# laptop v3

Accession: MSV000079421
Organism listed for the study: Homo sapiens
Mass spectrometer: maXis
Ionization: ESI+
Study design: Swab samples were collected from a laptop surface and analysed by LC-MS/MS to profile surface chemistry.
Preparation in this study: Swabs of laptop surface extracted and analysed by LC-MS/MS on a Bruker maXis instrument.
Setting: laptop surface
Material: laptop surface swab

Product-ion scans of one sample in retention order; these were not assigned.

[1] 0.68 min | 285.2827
109.0304 (14); 124.0353 (34); 145.0710 (17); 150.0810 (14); 152.0563 (100); 153.0359 (12); 153.0539 (14); 157.0831 (21); 166.9214 (12); 177.0677 (14); 201.0175 (12); 203.0044 (14); 208.8944 (13); 217.1073 (17)

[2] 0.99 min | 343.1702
62.0047 (16); 69.0231 (15); 105.0335 (44); 156.0118 (15); 157.0810 (25); 163.0759 (39); 164.0739 (22); 179.0736 (16); 181.0863 (37); 183.0995 (100); 192.9849 (15); 204.1589 (17); 323.0360 (14); 323.1111 (15)

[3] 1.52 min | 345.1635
100.0377 (7); 106.0353 (6); 125.1016 (6); 163.0735 (19); 167.0009 (10); 171.0936 (7); 172.0790 (8); 183.0229 (6); 183.0982 (100); 184.1061 (6); 185.0811 (15); 268.0985 (6); 309.1916 (6); 327.0851 (8)

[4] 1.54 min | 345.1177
105.0317 (23); 127.0396 (9); 153.0485 (11); 159.0818 (9); 163.0747 (13); 182.9906 (9); 183.0993 (100); 184.1028 (23); 185.0151 (10); 185.0434 (11); 185.1218 (11); 199.0513 (9); 203.0172 (9); 267.1323 (8)

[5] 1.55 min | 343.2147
94.9042 (10); 105.0346 (17); 145.0780 (10); 163.0389 (10); 163.0789 (23); 165.0947 (15); 183.0990 (100); 184.1052 (19); 185.1029 (10); 186.0320 (11); 199.0681 (11); 235.8670 (10); 252.8144 (10); 263.0528 (10)

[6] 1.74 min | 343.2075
105.0339 (24); 112.9604 (5); 136.0355 (6); 151.0470 (6); 154.0644 (5); 163.0794 (11); 165.0859 (6); 175.1410 (5); 181.0859 (15); 183.0979 (100); 184.1030 (13); 193.0539 (6); 196.0937 (5); 230.8728 (5)

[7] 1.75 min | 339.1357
45.9734 (8); 90.8853 (8); 144.0618 (8); 165.0892 (9); 168.9414 (8); 177.0542 (13); 178.0850 (9); 181.0865 (11); 183.0990 (100); 206.0869 (8); 225.1139 (8); 235.1223 (8); 337.1034 (25); 337.1961 (8)

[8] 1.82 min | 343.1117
58.9597 (14); 105.0348 (27); 118.1459 (14); 136.9020 (16); 142.0615 (14); 163.0743 (21); 165.0867 (15); 172.0285 (15); 181.0802 (15); 183.0977 (100); 184.1010 (13); 185.0838 (16); 195.0567 (14); 223.0866 (15)

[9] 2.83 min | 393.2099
119.9576 (4); 132.0846 (4); 146.0400 (4); 149.0230 (4); 151.0482 (6); 163.0439 (4); 176.1134 (4); 186.0401 (4); 193.1092 (4); 209.0772 (5); 342.9406 (5); 365.1826 (4); 391.1577 (4); 393.2085 (100)

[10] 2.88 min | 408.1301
50.9557 (19); 56.0273 (18); 109.0259 (25); 124.0401 (100); 136.0753 (28); 209.0791 (28); 218.0252 (19); 221.0009 (18); 225.1052 (27); 230.1394 (24); 235.0768 (20); 250.0625 (39); 268.0812 (35); 278.1603 (38)

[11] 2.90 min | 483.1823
114.9473 (9); 130.0471 (9); 181.0722 (9); 187.0750 (10); 203.0693 (16); 226.1325 (9); 228.0684 (11); 281.1369 (10); 283.1499 (17); 295.1412 (15); 297.1256 (9); 299.1490 (11); 481.2579 (35); 483.1827 (100)

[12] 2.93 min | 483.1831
137.0591 (10); 147.0434 (12); 239.1214 (9); 249.1535 (8); 267.1561 (8); 281.1334 (12); 283.1465 (9); 284.1540 (10); 295.1728 (10); 297.1685 (9); 299.1447 (8); 311.1560 (9); 481.2627 (27); 483.1788 (100)

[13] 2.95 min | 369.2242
47.0462 (17); 131.0286 (18); 151.0079 (17); 151.0470 (18); 206.0555 (18); 209.0723 (17); 225.1108 (39); 230.0879 (18); 303.1061 (19); 309.1600 (21); 351.2147 (29); 367.1759 (24); 367.2046 (35); 369.2228 (100)

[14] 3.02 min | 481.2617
122.0375 (16); 137.0579 (38); 148.0487 (10); 151.0356 (10); 184.0710 (11); 205.0875 (9); 219.0686 (9); 225.0956 (8); 251.0877 (13); 267.1594 (29); 271.1133 (11); 285.1118 (17); 297.1098 (13); 481.2598 (100)

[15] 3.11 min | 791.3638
151.0379 (9); 181.0475 (6); 199.0731 (8); 211.0753 (44); 212.0813 (6); 225.0914 (29); 237.0883 (14); 279.1383 (100); 280.1426 (19); 297.1495 (22); 298.1494 (6); 315.1577 (8); 499.1905 (6); 549.1546 (9)

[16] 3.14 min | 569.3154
123.0445 (6); 165.0854 (6); 181.0511 (7); 249.1129 (7); 265.1078 (5); 267.1539 (8); 281.1335 (5); 307.1482 (8); 311.1465 (6); 313.1042 (5); 323.1465 (10); 327.1361 (5); 369.2235 (7); 569.3145 (100)

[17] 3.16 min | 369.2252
109.0669 (19); 136.0494 (15); 148.0511 (15); 162.0652 (16); 181.0481 (14); 218.1336 (19); 236.1397 (17); 309.1656 (16); 349.2088 (16); 351.2068 (25); 367.1727 (16); 367.1799 (16); 367.2089 (52); 369.2228 (100)

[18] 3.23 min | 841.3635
131.0826 (5); 159.0755 (4); 181.0485 (18); 187.0762 (8); 189.0869 (7); 205.0863 (7); 219.1020 (5); 221.1212 (5); 231.1028 (7); 249.1121 (100); 250.1160 (24); 260.1574 (10); 267.1230 (7); 487.2114 (5)

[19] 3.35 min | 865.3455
283.1469 (2); 285.1304 (39); 286.1353 (7); 287.1054 (2); 287.1365 (2); 301.1009 (2); 440.1399 (5); 441.1492 (7); 442.1495 (3); 603.2049 (100); 604.2078 (36); 605.2098 (9); 606.2180 (2); 607.2144 (2)

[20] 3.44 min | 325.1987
76.9960 (11); 108.0999 (11); 115.0698 (11); 121.1016 (10); 135.0839 (18); 141.0135 (11); 153.0673 (14); 165.0691 (16); 181.0681 (12); 203.0891 (13); 212.1110 (12); 305.1765 (12); 323.1859 (11); 325.1986 (100)

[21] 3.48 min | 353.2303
136.1284 (7); 146.0402 (6); 163.0754 (7); 171.1067 (6); 213.9659 (6); 215.0609 (7); 255.1390 (7); 333.1764 (10); 333.2056 (7); 335.1696 (11); 335.2241 (19); 336.2263 (11); 351.1757 (58); 353.2322 (100)

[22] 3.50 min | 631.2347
133.0645 (9); 149.0617 (6); 151.0700 (6); 177.0508 (6); 181.0530 (8); 184.0675 (6); 231.0602 (7); 305.1416 (6); 307.1492 (8); 317.0997 (6); 335.0964 (6); 347.1524 (7); 351.1782 (7); 631.2342 (100)

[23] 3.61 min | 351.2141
156.0562 (5); 159.1155 (5); 167.0672 (5); 205.1626 (5); 235.0955 (7); 249.1092 (5); 251.1248 (11); 263.1666 (6); 293.1743 (8); 305.1307 (5); 333.2017 (9); 334.2018 (6); 349.1977 (7); 351.2124 (100)

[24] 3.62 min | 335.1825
110.1061 (17); 129.0419 (17); 149.0977 (15); 179.1104 (17); 181.0524 (15); 187.0582 (17); 189.0626 (14); 216.0500 (16); 245.0862 (15); 249.1908 (15); 272.1668 (14); 333.1320 (17); 333.1651 (20); 335.1805 (100)

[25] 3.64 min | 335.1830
115.0559 (12); 120.0773 (10); 132.0570 (12); 137.0624 (10); 143.0181 (11); 161.0616 (11); 173.1177 (11); 175.1882 (12); 176.0737 (10); 189.1299 (12); 195.1065 (11); 245.1207 (10); 333.1653 (15); 335.1797 (100)

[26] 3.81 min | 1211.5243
177.0907 (1); 275.0745 (2); 281.1559 (2); 335.0930 (2); 347.1849 (1); 613.2350 (2); 615.2411 (100); 616.2429 (43); 617.2543 (89); 618.2598 (27); 619.2584 (7); 620.2573 (3); 621.2827 (1); 747.3000 (2)

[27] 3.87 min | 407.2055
73.9845 (17); 123.0427 (28); 153.0527 (17); 167.0720 (22); 217.0920 (17); 225.0988 (17); 251.1232 (100); 252.1266 (21); 257.0718 (17); 265.1476 (30); 293.1323 (19); 377.2274 (20); 391.2478 (19); 407.2029 (88)

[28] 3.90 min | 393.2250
121.0272 (13); 126.9634 (12); 135.1463 (11); 147.1131 (18); 149.0593 (15); 151.0421 (15); 151.0715 (11); 169.0577 (13); 193.0152 (11); 213.0532 (12); 219.0934 (13); 333.1637 (15); 391.2121 (12); 393.2231 (100)

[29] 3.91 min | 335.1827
67.9698 (11); 107.0522 (10); 119.0881 (10); 138.0235 (9); 143.0863 (10); 144.0452 (11); 144.0739 (12); 179.1482 (10); 187.1376 (10); 189.0586 (9); 203.9516 (11); 305.0864 (10); 333.2082 (12); 335.1828 (100)

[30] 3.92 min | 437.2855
96.9963 (6); 111.0433 (6); 158.0677 (9); 167.0722 (8); 300.8326 (7); 361.1925 (8); 377.2271 (8); 395.1917 (6); 419.2367 (8); 419.2610 (6); 419.2877 (11); 435.2327 (33); 435.2694 (22); 437.2849 (100)

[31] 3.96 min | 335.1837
136.0241 (5); 137.0596 (5); 141.0680 (4); 166.1874 (4); 169.0988 (9); 175.8974 (4); 189.0578 (5); 200.0684 (4); 207.1363 (4); 248.1600 (4); 266.0968 (5); 333.1643 (7); 333.1952 (4); 335.1830 (100)

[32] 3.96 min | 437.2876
111.0789 (7); 147.0802 (6); 148.0803 (5); 235.0982 (8); 263.1229 (5); 275.1364 (5); 301.1709 (5); 377.2338 (6); 378.2307 (5); 419.2740 (15); 420.2713 (6); 435.2377 (25); 435.2643 (20); 437.2849 (100)

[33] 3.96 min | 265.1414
120.0776 (19); 145.0639 (27); 157.0966 (17); 164.1480 (18); 173.0636 (17); 177.0862 (19); 190.0605 (21); 205.0867 (27); 207.0940 (17); 217.0846 (53); 249.1498 (26); 259.0627 (18); 263.1263 (43); 265.1408 (100)

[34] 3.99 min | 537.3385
107.0851 (9); 119.0833 (8); 137.0583 (8); 210.0730 (8); 325.1776 (9); 349.2184 (8); 365.1338 (9); 421.2173 (7); 477.2807 (11); 517.3035 (9); 519.2861 (12); 521.3304 (10); 535.3195 (46); 537.3378 (100)

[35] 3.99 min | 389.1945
137.0536 (36); 149.0246 (100); 151.1179 (39); 152.0690 (40); 181.0562 (54); 191.0642 (42); 203.0721 (50); 211.0639 (36); 217.0811 (72); 218.0788 (48); 230.2387 (36); 235.0830 (40); 387.1724 (40); 389.1899 (76)

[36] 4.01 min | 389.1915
111.0779 (41); 135.0493 (61); 167.0670 (89); 177.0808 (63); 191.0725 (47); 206.0694 (57); 213.1136 (40); 217.1413 (44); 235.0854 (40); 293.0779 (43); 373.1925 (57); 374.2003 (45); 375.2107 (38); 389.1905 (100)

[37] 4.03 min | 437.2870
145.0984 (3); 157.0892 (3); 167.0729 (4); 202.0816 (3); 221.1694 (3); 251.1573 (5); 307.1905 (3); 321.1622 (4); 377.2215 (3); 417.1883 (4); 419.2723 (16); 435.2366 (23); 435.2640 (23); 437.2866 (100)

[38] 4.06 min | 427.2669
105.0668 (16); 109.0719 (13); 137.0232 (9); 161.1024 (11); 189.0659 (10); 191.0370 (10); 201.1161 (9); 209.1502 (9); 242.1478 (10); 351.2136 (14); 379.2046 (10); 425.2132 (25); 425.2455 (24); 427.2650 (100)

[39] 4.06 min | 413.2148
105.0727 (24); 136.0148 (15); 151.0370 (14); 153.0161 (17); 167.0388 (16); 167.0714 (24); 183.1011 (23); 185.1220 (19); 199.1357 (14); 209.1143 (16); 212.1171 (14); 378.1443 (16); 411.2560 (15); 413.2150 (100)

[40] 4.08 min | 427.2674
84.0264 (11); 132.0574 (11); 151.0718 (12); 187.1215 (13); 190.0379 (11); 195.0904 (11); 201.1726 (12); 209.0957 (12); 209.1173 (11); 251.1646 (16); 351.2100 (15); 425.2037 (19); 425.2572 (15); 427.2666 (100)

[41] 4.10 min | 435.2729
177.0518 (5); 179.0738 (5); 193.1151 (7); 251.1256 (5); 335.1821 (19); 336.1884 (6); 377.2414 (9); 417.2649 (10); 418.2611 (6); 419.2732 (9); 420.2795 (7); 433.2168 (11); 433.2527 (16); 435.2724 (100)

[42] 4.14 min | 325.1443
103.0523 (66); 107.0488 (100); 115.0554 (53); 118.0405 (44); 119.0491 (37); 128.0619 (47); 132.0541 (37); 138.0317 (34); 145.0627 (33); 146.0343 (96); 147.0425 (40); 163.0393 (38); 178.0656 (35); 191.0686 (43)

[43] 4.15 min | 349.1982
63.8980 (7); 117.0677 (8); 119.0846 (10); 149.0975 (7); 151.1107 (7); 157.0717 (9); 159.0830 (7); 170.1014 (9); 185.0921 (7); 193.1203 (7); 251.1230 (14); 292.1527 (8); 331.1832 (10); 349.1984 (100)

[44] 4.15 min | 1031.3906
123.0432 (22); 153.0923 (23); 175.1148 (24); 181.0469 (34); 193.0869 (24); 203.1105 (22); 205.0822 (22); 215.1046 (23); 249.1663 (25); 306.1861 (27); 315.1488 (22); 365.1354 (26); 527.1905 (100); 528.1935 (37)

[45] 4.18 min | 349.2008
94.9934 (9); 105.0800 (10); 116.0372 (8); 122.0379 (11); 131.0864 (9); 143.0873 (8); 147.0488 (8); 167.1525 (9); 191.0341 (10); 215.0346 (8); 223.1076 (8); 251.1264 (16); 347.1810 (23); 349.1978 (100)

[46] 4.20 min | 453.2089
95.0872 (19); 209.0782 (26); 223.1611 (16); 239.1553 (15); 251.1246 (38); 265.1011 (20); 272.1872 (16); 335.1783 (24); 391.2431 (21); 393.2136 (16); 433.2557 (40); 450.2817 (19); 451.2663 (100); 453.2103 (55)

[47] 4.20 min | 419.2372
107.0844 (14); 125.0977 (34); 157.0871 (62); 171.1042 (61); 181.0466 (15); 213.1114 (84); 227.1274 (81); 231.1219 (56); 232.1265 (17); 235.0974 (15); 245.1400 (41); 383.2039 (20); 401.2209 (22); 419.2404 (100)

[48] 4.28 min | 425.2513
99.0497 (14); 103.0515 (14); 105.0658 (18); 155.1022 (14); 226.8539 (16); 237.0963 (15); 239.1254 (16); 249.1739 (14); 261.1009 (15); 284.1293 (14); 349.1554 (16); 349.2020 (17); 351.2170 (18); 425.2511 (100)

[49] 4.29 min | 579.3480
267.1553 (10); 379.2165 (11); 381.2203 (15); 421.2567 (20); 437.2417 (11); 463.2652 (28); 465.2804 (20); 521.3098 (11); 523.3254 (14); 559.3271 (12); 561.3427 (23); 563.3595 (18); 577.3344 (67); 579.3486 (100)

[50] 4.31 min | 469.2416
109.1030 (12); 117.0699 (18); 121.0688 (13); 142.0770 (13); 167.0574 (14); 175.0369 (12); 186.1352 (15); 203.0835 (12); 207.0789 (12); 233.1526 (12); 261.1122 (13); 267.1243 (18); 295.1515 (16); 469.2374 (100)

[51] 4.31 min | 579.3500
229.1208 (12); 277.1333 (11); 279.1538 (12); 303.1619 (14); 363.2091 (16); 379.2340 (20); 405.2169 (13); 421.2592 (15); 463.2674 (24); 465.2786 (14); 559.3153 (12); 563.3518 (12); 577.3315 (57); 579.3481 (100)

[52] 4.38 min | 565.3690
105.0716 (6); 123.0395 (10); 225.1172 (6); 263.1208 (6); 267.1545 (8); 291.2009 (6); 306.2083 (7); 379.1983 (6); 447.2704 (8); 449.2848 (8); 477.3265 (7); 547.3671 (9); 563.3546 (69); 565.3697 (100)

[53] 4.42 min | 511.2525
131.0871 (9); 147.0818 (8); 209.1521 (10); 245.0620 (8); 267.1201 (23); 268.1572 (8); 293.2124 (8); 323.1448 (20); 387.2076 (8); 435.2717 (9); 508.3282 (8); 509.2592 (8); 509.3041 (10); 511.2520 (100)

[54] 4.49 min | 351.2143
119.0859 (13); 124.9913 (9); 158.0902 (9); 167.0394 (9); 183.7796 (9); 204.1163 (9); 207.0817 (8); 212.0763 (10); 215.0520 (8); 219.1099 (9); 251.1572 (9); 349.1992 (18); 349.2267 (11); 351.2123 (100)

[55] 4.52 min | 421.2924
105.0698 (31); 135.0169 (19); 171.1053 (19); 189.0887 (25); 191.1495 (21); 217.0796 (26); 229.0798 (24); 280.7205 (20); 288.7669 (22); 361.2362 (56); 363.2169 (30); 403.2781 (28); 419.2412 (100); 421.2904 (97)

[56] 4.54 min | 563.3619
279.1516 (8); 291.1888 (7); 293.1692 (8); 319.1870 (8); 335.1884 (8); 361.1957 (7); 363.2162 (11); 365.2281 (11); 401.2207 (7); 447.2736 (10); 449.2885 (11); 505.3131 (7); 561.3386 (39); 563.3568 (100)

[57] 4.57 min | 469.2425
107.0852 (14); 111.0161 (14); 121.0693 (12); 147.0440 (13); 148.1336 (13); 155.0867 (13); 163.1089 (18); 175.0887 (18); 219.1543 (15); 231.1391 (17); 235.1662 (14); 314.1947 (13); 467.2629 (36); 469.2412 (100)

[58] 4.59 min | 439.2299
131.0878 (15); 134.0724 (12); 177.0887 (13); 195.1027 (17); 197.0979 (13); 225.1060 (17); 251.1280 (16); 268.1245 (17); 283.1462 (22); 287.1608 (13); 322.9896 (12); 436.2740 (100); 437.2758 (29); 439.2289 (90)

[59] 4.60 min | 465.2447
131.0855 (14); 135.0804 (14); 136.9325 (14); 151.0788 (28); 176.0528 (13); 176.0766 (13); 187.1103 (14); 223.0600 (13); 249.1066 (26); 305.1330 (16); 412.2799 (14); 447.2447 (14); 463.2766 (31); 465.2450 (100)

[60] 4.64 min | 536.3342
125.0027 (39); 179.0953 (30); 184.0728 (64); 205.1248 (30); 249.1442 (38); 251.1266 (44); 335.1804 (62); 337.1963 (37); 393.2339 (41); 419.2362 (100); 517.2974 (30); 533.3152 (38); 533.3306 (38); 534.3625 (28)
